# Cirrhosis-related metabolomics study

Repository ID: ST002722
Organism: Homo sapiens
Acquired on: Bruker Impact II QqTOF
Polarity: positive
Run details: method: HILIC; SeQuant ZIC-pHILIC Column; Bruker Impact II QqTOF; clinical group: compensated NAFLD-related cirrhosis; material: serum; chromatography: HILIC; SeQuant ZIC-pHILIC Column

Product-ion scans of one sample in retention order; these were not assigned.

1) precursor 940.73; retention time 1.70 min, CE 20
mz,intensity
206.05,34
223.08,89
224.08,11
411.10,23
428.12,100
429.13,18
430.12,11
633.17,67
633.66,11
634.17,20
635.16,12
838.20,14

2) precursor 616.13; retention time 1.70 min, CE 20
mz,intensity
393.25,100
394.25,38
410.28,94

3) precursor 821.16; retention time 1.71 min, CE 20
mz,intensity
223.08,24
393.25,14
410.27,100
411.28,19

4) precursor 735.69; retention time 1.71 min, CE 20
mz,intensity
223.08,100
428.12,63

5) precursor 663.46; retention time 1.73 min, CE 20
mz,intensity
607.40,34
663.47,100

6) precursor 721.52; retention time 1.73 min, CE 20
mz,intensity
663.46,100
664.47,46
721.52,80

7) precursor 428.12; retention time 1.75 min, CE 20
mz,intensity
206.05,100
207.06,7
208.05,4
223.08,53
224.08,4
225.08,2

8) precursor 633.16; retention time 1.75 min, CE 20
mz,intensity
206.05,48
207.06,5
208.05,2
223.08,100
224.08,10
225.08,5
411.10,9
412.10,2
428.12,13
429.13,2

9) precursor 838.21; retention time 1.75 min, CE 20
mz,intensity
206.05,13
207.06,3
223.08,100
224.08,8
225.08,6
411.10,17
412.10,4
428.12,83
429.13,13
430.12,8
616.13,3
633.17,13
634.17,5

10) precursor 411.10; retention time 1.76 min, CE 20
mz,intensity
71.09,12
85.11,12
95.09,16
98.99,10
109.11,10
123.12,10
155.02,100
239.24,21
393.25,90
394.25,21

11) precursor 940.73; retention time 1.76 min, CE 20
mz,intensity
206.05,29
223.08,100
411.10,25
428.12,87
429.13,19
633.17,39
633.67,19

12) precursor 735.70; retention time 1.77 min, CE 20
mz,intensity
223.08,100

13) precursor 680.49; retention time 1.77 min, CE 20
mz,intensity
551.34,5
552.34,1
607.40,21
608.40,8
609.41,2
663.46,100
664.47,55
665.47,12
666.47,2
680.49,3

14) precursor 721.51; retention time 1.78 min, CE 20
mz,intensity
607.40,16
608.40,5
663.46,100
664.46,47
665.47,6
721.52,25

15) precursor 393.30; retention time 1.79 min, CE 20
mz,intensity
149.03,3
376.27,100
377.27,20
378.27,3
393.30,3

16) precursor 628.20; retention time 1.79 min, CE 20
mz,intensity
89.06,11
103.08,11
206.05,12
223.07,31
297.09,15
355.08,46
356.08,24
371.11,100
372.11,36
373.11,24
429.10,13
445.13,21
446.13,11
628.20,12

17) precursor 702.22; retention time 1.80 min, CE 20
mz,intensity
223.07,34
297.09,21
355.08,53
356.08,13
371.11,100
372.11,33
373.11,24
429.10,39
431.09,13
445.13,40
446.13,19
447.13,16
602.44,14
702.22,25

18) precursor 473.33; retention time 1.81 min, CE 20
mz,intensity
89.06,48
145.13,28
361.20,87
362.20,37
401.23,32
417.26,94
457.30,69
473.33,100

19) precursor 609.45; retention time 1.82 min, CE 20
mz,intensity
89.06,33
101.10,19
103.08,19
115.12,13
133.09,23
145.13,17
147.11,13
159.14,14
279.24,36
559.48,13
577.49,29
595.50,16
600.93,18
609.45,100

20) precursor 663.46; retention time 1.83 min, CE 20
mz,intensity
89.06,6
103.08,3
133.09,3
145.13,4
551.34,12
552.34,4
558.42,5
558.91,4
607.40,28
608.40,11
660.48,6
660.98,14
661.48,14
663.46,100

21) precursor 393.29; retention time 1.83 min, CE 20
mz,intensity
376.27,100
377.27,25
378.27,4
393.29,2

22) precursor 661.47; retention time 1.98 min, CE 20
mz,intensity
89.06,58
101.10,27
103.08,40
115.12,20
133.09,53
145.13,34
147.11,35
159.14,30
161.12,14
177.12,20
191.13,18
203.17,13
205.15,11
661.47,100

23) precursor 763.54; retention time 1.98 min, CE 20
mz,intensity
89.06,29
101.10,16
103.08,22
115.12,15
131.11,9
133.09,28
145.13,26
147.11,25
159.14,21
177.12,13
189.15,11
191.13,13
203.17,10
763.54,100

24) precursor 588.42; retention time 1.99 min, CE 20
mz,intensity
89.06,75
101.10,35
103.08,39
115.12,18
117.10,13
133.09,55
145.13,29
147.11,31
159.14,25
177.12,20
191.13,18
578.92,13
579.91,14
588.43,100

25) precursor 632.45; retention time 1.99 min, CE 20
mz,intensity
89.06,73
101.10,31
103.08,43
115.12,24
131.11,13
133.09,57
145.13,33
147.11,38
159.14,26
161.12,13
177.12,20
191.13,19
630.46,13
632.46,100

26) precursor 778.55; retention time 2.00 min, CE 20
mz,intensity
89.06,27
101.10,14
103.08,20
115.12,12
131.11,8
133.09,31
145.13,20
147.11,20
159.14,21
161.12,8
177.12,11
191.13,12
776.56,16
778.55,100

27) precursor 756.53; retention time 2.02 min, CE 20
mz,intensity
89.06,55
101.10,17
103.08,33
115.12,17
131.11,11
133.09,46
145.13,30
147.11,31
159.14,26
177.12,16
189.16,10
191.13,18
754.53,12
756.53,100

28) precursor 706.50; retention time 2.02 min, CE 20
mz,intensity
89.06,48
101.10,22
103.08,33
115.12,19
133.09,59
145.13,29
147.11,44
159.14,27
161.12,14
177.12,23
191.13,23
205.15,13
704.51,100
706.50,84

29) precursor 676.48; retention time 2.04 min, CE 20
mz,intensity
89.06,65
101.10,27
103.08,46
115.12,18
133.09,58
145.13,30
147.11,42
159.14,26
177.12,26
191.13,24
338.35,61
663.46,20
674.48,18
676.48,100

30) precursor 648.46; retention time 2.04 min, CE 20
mz,intensity
89.06,64
101.10,21
103.08,42
115.12,14
117.10,12
133.09,67
145.13,25
147.11,41
159.14,21
161.12,14
177.12,21
191.13,24
646.47,100
648.46,68

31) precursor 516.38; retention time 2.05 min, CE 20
mz,intensity
89.06,100
101.06,17
101.10,26
103.08,63
115.12,14
117.10,18
133.09,53
145.13,21
147.11,42
159.14,15
177.12,15
499.35,30
514.37,15
516.38,81

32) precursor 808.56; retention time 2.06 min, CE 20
mz,intensity
89.06,39
101.10,14
103.08,29
115.12,16
133.09,40
145.13,25
147.11,27
159.14,22
161.12,12
177.12,15
191.13,17
205.15,11
806.58,79
808.57,100

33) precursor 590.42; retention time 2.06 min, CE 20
mz,intensity
89.06,100
101.06,16
101.10,22
103.08,69
115.12,15
133.09,83
145.13,28
147.11,51
159.14,18
161.12,15
177.12,28
191.13,27
588.43,72
590.42,80

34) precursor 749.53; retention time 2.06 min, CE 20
mz,intensity
89.06,76
101.10,26
103.08,52
115.12,22
131.11,18
133.09,78
145.13,35
147.11,52
159.14,35
161.12,20
177.12,28
191.13,34
747.53,19
749.53,100

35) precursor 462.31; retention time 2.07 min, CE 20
mz,intensity
89.06,10
103.08,5
125.10,10
133.09,5
171.11,25
189.12,11
239.17,4
257.18,64
258.18,11
427.28,100
428.28,26
429.28,5
445.29,28
446.29,6

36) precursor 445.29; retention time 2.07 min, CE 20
mz,intensity
89.06,100
103.08,50
125.10,16
133.09,53
147.11,30
171.11,29
189.12,14
243.17,22
257.18,68
413.26,60
427.28,61
427.30,67
428.28,15
431.27,15

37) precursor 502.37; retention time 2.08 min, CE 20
mz,intensity
89.06,100
101.06,13
101.10,16
103.08,61
133.09,58
145.13,14
147.11,37
161.12,11
177.12,10
191.13,14
485.34,40
500.35,12
500.38,11
502.37,81

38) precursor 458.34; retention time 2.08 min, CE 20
mz,intensity
89.06,77
101.06,14
101.10,14
103.08,63
117.10,13
133.09,32
147.11,33
161.12,13
171.11,20
257.18,73
427.28,100
441.31,61
445.29,23
458.34,57

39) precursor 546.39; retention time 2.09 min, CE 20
mz,intensity
87.05,12
89.06,100
101.06,13
101.10,18
103.08,51
133.09,66
145.13,13
147.11,42
159.14,11
177.12,17
191.13,19
529.37,18
544.39,26
546.39,88

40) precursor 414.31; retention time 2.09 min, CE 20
mz,intensity
89.06,63
101.06,12
101.10,13
103.08,73
115.08,7
117.10,18
133.09,13
145.13,9
147.11,26
161.12,17
205.15,13
397.29,100
398.29,18
414.31,32

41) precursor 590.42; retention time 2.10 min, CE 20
mz,intensity
87.05,12
89.06,100
101.06,12
101.10,17
103.08,60
117.10,12
133.09,85
145.13,21
147.11,45
159.14,14
177.12,28
191.13,22
588.42,59
590.42,86

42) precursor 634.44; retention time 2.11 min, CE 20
mz,intensity
89.06,100
101.06,15
101.10,21
103.08,58
115.12,14
133.09,97
145.13,22
147.11,59
159.14,19
177.12,31
191.13,26
631.96,23
632.45,76
634.45,91

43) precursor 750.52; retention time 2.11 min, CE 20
mz,intensity
89.06,71
101.10,24
103.08,50
115.12,21
133.09,76
145.13,28
147.11,53
159.14,24
161.12,16
177.12,26
191.13,27
748.53,100
748.86,20
750.53,92

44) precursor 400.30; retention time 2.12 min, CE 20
mz,intensity
87.05,8
89.06,99
101.06,19
101.10,11
103.08,71
117.10,10
133.09,42
147.11,52
161.12,17
191.13,13
205.15,8
383.27,100
384.27,21
400.30,24

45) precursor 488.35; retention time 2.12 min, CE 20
mz,intensity
87.05,11
89.06,100
101.06,11
101.10,9
103.08,45
133.09,54
147.11,34
177.12,12
191.13,13
471.32,42
472.33,8
486.34,7
486.37,11
488.35,78

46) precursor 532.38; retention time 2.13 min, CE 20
mz,intensity
87.05,11
89.06,100
101.06,11
101.10,15
103.08,51
117.10,10
133.09,82
147.11,36
177.12,21
191.13,20
515.35,29
521.87,11
530.39,29
532.38,90

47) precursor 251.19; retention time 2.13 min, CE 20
mz,intensity
67.06,30
81.07,39
98.99,29
101.06,100
115.08,37
117.10,74
167.05,48

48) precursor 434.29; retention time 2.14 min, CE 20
mz,intensity
89.06,9
97.11,4
119.09,4
125.10,8
133.09,5
143.08,4
171.11,13
189.12,6
229.15,100
230.15,13
257.18,18
399.24,57
400.25,14
417.26,9

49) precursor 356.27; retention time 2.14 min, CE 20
mz,intensity
81.07,7
87.05,7
89.06,81
101.06,20
101.10,8
103.08,74
117.10,14
147.11,49
161.12,20
205.15,14
263.19,5
338.35,9
339.25,100
340.25,20

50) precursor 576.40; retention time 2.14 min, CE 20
mz,intensity
89.06,100
101.06,13
101.10,16
103.08,53
117.10,13
133.09,83
145.13,16
147.11,40
177.12,28
191.13,21
559.38,14
573.92,17
574.42,46
576.40,85

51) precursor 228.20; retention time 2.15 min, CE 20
mz,intensity
67.06,54
69.07,24
81.07,55
83.09,32
93.07,19
95.09,100
97.11,25
109.11,67
133.11,11
175.15,23
193.17,11

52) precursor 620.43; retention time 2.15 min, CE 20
mz,intensity
87.05,13
89.06,100
101.10,17
103.08,52
133.09,88
145.13,15
147.11,43
161.12,13
177.12,25
191.13,21
617.44,16
617.95,18
618.45,61
620.43,72

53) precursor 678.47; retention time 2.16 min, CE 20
mz,intensity
89.06,100
101.06,18
101.10,21
103.08,66
117.10,18
133.09,93
145.13,20
147.11,59
177.12,35
191.13,33
663.46,29
675.99,28
676.48,87
678.47,93

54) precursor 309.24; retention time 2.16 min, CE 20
mz,intensity
89.06,28
101.06,97
103.08,100
115.08,23
117.10,48
161.12,29
295.22,68

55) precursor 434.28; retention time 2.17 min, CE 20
mz,intensity
89.06,9
97.11,3
125.10,10
133.09,4
143.08,5
171.11,13
189.12,7
211.14,3
229.15,100
230.15,15
257.18,16
399.25,65
400.25,13
417.26,10

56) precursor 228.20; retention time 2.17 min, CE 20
mz,intensity
67.06,46
69.07,25
81.07,50
83.09,48
93.07,12
95.09,100
97.11,22
109.11,51
111.09,10
123.12,12
125.10,12
133.11,11
175.15,19
193.17,11

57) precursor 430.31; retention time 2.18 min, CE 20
mz,intensity
89.06,85
103.08,26
125.10,11
133.09,51
147.11,18
171.11,13
229.15,100
257.18,23
399.25,69
411.30,13
413.28,54
414.29,13
417.26,10
430.31,32

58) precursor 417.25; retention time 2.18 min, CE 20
mz,intensity
69.07,8
89.06,22
103.08,14
125.10,11
133.09,9
171.11,16
189.12,8
215.13,37
229.15,28
257.18,100
385.23,59
398.29,12
399.24,8
403.24,17

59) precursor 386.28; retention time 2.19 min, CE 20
mz,intensity
87.05,8
89.06,100
101.06,12
103.08,34
117.10,8
133.09,52
147.11,22
177.12,10
191.13,7
205.15,7
367.27,10
369.26,80
370.26,17
386.28,14

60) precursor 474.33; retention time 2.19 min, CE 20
mz,intensity
89.06,100
101.06,10
103.08,47
117.10,10
133.09,73
147.11,30
161.12,9
177.12,14
441.29,10
455.33,19
457.31,46
458.31,12
472.36,24
474.33,69

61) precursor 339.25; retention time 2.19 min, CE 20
mz,intensity
69.07,25
81.04,13
81.07,15
89.06,100
101.06,21
103.08,48
109.11,12
121.11,13
133.09,42
147.11,33
191.13,19
319.23,23
325.23,59
337.25,23

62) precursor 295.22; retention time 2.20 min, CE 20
mz,intensity
81.07,49
87.05,46
89.06,100
93.07,27
101.06,60
103.08,81
109.11,29
147.11,44
157.06,25
161.12,24
277.22,26
281.20,49

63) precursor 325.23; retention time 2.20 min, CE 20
mz,intensity
89.06,63
91.06,29
93.07,30
95.09,42
101.06,43
113.06,42
115.08,23
117.10,100
119.09,22
121.11,23
133.09,28
175.14,24
309.23,51
325.22,43

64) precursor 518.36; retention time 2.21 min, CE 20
mz,intensity
87.05,10
89.06,100
101.06,15
103.08,48
133.09,77
147.11,29
161.12,8
177.12,17
191.13,12
499.36,15
501.34,24
507.85,8
516.38,36
518.36,83

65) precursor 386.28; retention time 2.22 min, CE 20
mz,intensity
87.05,6
89.06,100
101.06,10
103.08,34
117.10,7
133.09,48
147.11,29
161.12,5
177.12,10
191.13,12
367.28,6
369.26,98
370.26,13
386.28,16

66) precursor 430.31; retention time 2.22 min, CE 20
mz,intensity
89.06,100
103.08,31
125.10,10
133.09,55
147.11,20
171.11,14
191.13,10
229.15,83
257.18,20
399.24,49
413.28,69
414.29,18
417.26,9
430.31,45

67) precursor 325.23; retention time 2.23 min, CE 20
mz,intensity
79.06,36
81.07,27
89.06,71
93.07,39
95.09,30
101.06,54
103.08,24
113.06,32
117.08,30
117.10,100
121.11,35
133.09,31
309.23,47
325.22,63

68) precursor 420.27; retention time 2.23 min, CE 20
mz,intensity
69.07,8
89.06,6
125.10,10
129.06,8
171.11,12
189.12,7
215.13,29
229.15,13
257.18,100
258.18,14
275.19,5
385.23,52
386.23,12
403.24,16

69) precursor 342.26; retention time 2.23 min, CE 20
mz,intensity
87.05,7
89.06,100
90.07,5
101.06,9
103.08,47
133.09,48
147.11,34
161.12,8
191.13,18
205.15,6
249.18,5
325.23,80
326.17,5
326.23,15

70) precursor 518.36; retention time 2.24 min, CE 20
mz,intensity
87.05,10
89.06,100
101.06,9
103.08,42
133.09,65
147.11,30
177.12,17
191.13,11
499.36,12
501.33,26
502.34,9
507.86,7
516.38,30
518.36,86

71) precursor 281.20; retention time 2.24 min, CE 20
mz,intensity
67.06,14
69.07,15
81.07,44
87.05,12
89.06,42
95.09,39
101.06,40
103.08,25
109.11,17
113.06,100
133.09,14

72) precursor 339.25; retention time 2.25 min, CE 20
mz,intensity
67.06,9
69.07,9
81.07,14
89.06,100
101.06,10
103.08,49
133.09,39
147.11,38
151.12,11
161.12,10
191.13,16
319.24,22
325.23,82
337.25,28

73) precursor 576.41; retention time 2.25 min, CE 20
mz,intensity
87.05,12
89.06,85
103.04,11
103.08,37
133.09,71
147.11,33
177.12,15
191.13,17
559.38,19
573.91,12
574.40,28
574.42,28
574.90,10
576.40,100

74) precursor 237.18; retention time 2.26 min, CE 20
mz,intensity
69.04,13
89.06,9
95.09,7
101.06,8
103.08,19
113.06,100

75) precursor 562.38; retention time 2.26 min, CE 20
mz,intensity
87.05,14
89.06,100
101.06,13
101.10,10
103.04,13
103.08,49
133.09,83
147.11,35
177.12,19
191.13,15
543.38,9
545.36,14
560.41,55
562.39,92

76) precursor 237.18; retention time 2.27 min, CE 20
mz,intensity
69.04,7
89.06,9
101.06,18
103.08,24
113.06,100
114.07,7

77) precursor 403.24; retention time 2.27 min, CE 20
mz,intensity
89.06,17
103.08,16
115.04,8
125.10,9
133.09,8
171.11,15
201.12,21
229.15,30
243.16,11
257.18,100
258.18,8
371.21,24
384.27,18
389.22,10

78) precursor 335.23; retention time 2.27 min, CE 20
mz,intensity
67.06,43
69.07,50
81.04,52
81.07,49
91.06,37
93.07,44
95.05,36
95.09,49
107.05,45
121.07,51
151.12,100
317.22,81
319.23,98
335.23,65

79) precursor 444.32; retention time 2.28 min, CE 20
mz,intensity
89.06,100
101.06,12
103.08,53
133.09,48
147.11,42
161.12,10
171.11,8
191.13,14
243.17,10
257.18,31
413.26,29
427.30,77
428.30,20
444.32,53

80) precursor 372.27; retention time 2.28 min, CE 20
mz,intensity
69.07,10
81.07,11
89.06,100
93.07,13
95.09,13
103.08,24
107.09,12
133.09,53
147.11,15
177.12,17
353.26,23
355.24,78
356.24,11
372.27,15

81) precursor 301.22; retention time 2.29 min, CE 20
mz,intensity
67.06,53
69.07,45
81.07,55
89.06,47
91.06,72
93.07,55
105.07,69
113.06,100
117.07,84
119.09,40
129.07,46
131.09,56
143.09,40
301.22,92

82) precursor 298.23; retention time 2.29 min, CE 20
mz,intensity
67.06,13
81.07,11
87.05,10
89.06,100
91.06,10
101.06,12
103.08,93
105.07,10
117.07,12
131.09,18
147.11,58
161.12,20
205.15,13
281.20,52

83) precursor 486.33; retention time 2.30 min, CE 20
mz,intensity
89.06,100
101.06,13
101.10,15
103.04,19
103.08,54
117.06,12
133.09,58
145.13,10
147.11,35
177.12,14
191.13,12
471.32,53
472.33,14
486.33,30

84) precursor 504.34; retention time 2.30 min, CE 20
mz,intensity
87.05,11
89.06,100
103.04,12
103.08,36
117.06,10
133.09,66
147.11,36
177.12,13
191.13,11
485.34,41
486.35,13
487.32,25
502.37,62
504.35,57

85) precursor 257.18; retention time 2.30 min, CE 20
mz,intensity
69.07,100
81.07,50
83.09,42
93.07,45
95.09,66
109.11,66
125.10,50
135.12,50
195.14,87
223.14,46
241.15,83
257.18,75

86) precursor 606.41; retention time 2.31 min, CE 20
mz,intensity
87.05,12
89.06,100
101.06,10
103.04,19
103.08,41
133.09,75
147.11,40
161.12,11
177.12,19
191.13,14
235.16,10
603.92,16
604.43,42
606.42,66

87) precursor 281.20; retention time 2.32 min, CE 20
mz,intensity
67.06,14
81.07,31
89.06,100
95.09,27
97.11,12
101.06,37
103.08,40
107.09,12
109.11,12
113.06,44
123.12,14
133.09,43
147.11,26
267.19,19

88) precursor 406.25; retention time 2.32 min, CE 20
mz,intensity
69.07,7
115.04,10
125.10,7
171.11,11
189.12,7
201.12,21
229.15,21
243.17,8
257.18,100
258.18,17
275.19,7
371.21,20
372.22,4
389.22,9

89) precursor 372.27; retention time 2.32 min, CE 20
mz,intensity
87.05,11
89.06,100
91.06,6
95.09,8
101.06,7
103.08,21
133.09,64
147.11,10
177.12,13
191.13,6
353.26,8
355.24,79
356.24,13
372.26,13

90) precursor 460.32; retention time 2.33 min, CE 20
mz,intensity
89.06,24
103.08,8
125.10,9
133.09,18
171.11,22
189.12,12
257.18,71
258.19,9
427.28,100
428.28,21
443.29,12
445.29,25
446.29,7
460.32,15

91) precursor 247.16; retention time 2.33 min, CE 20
mz,intensity
69.07,100
97.07,50
125.07,58
143.08,74
229.15,84
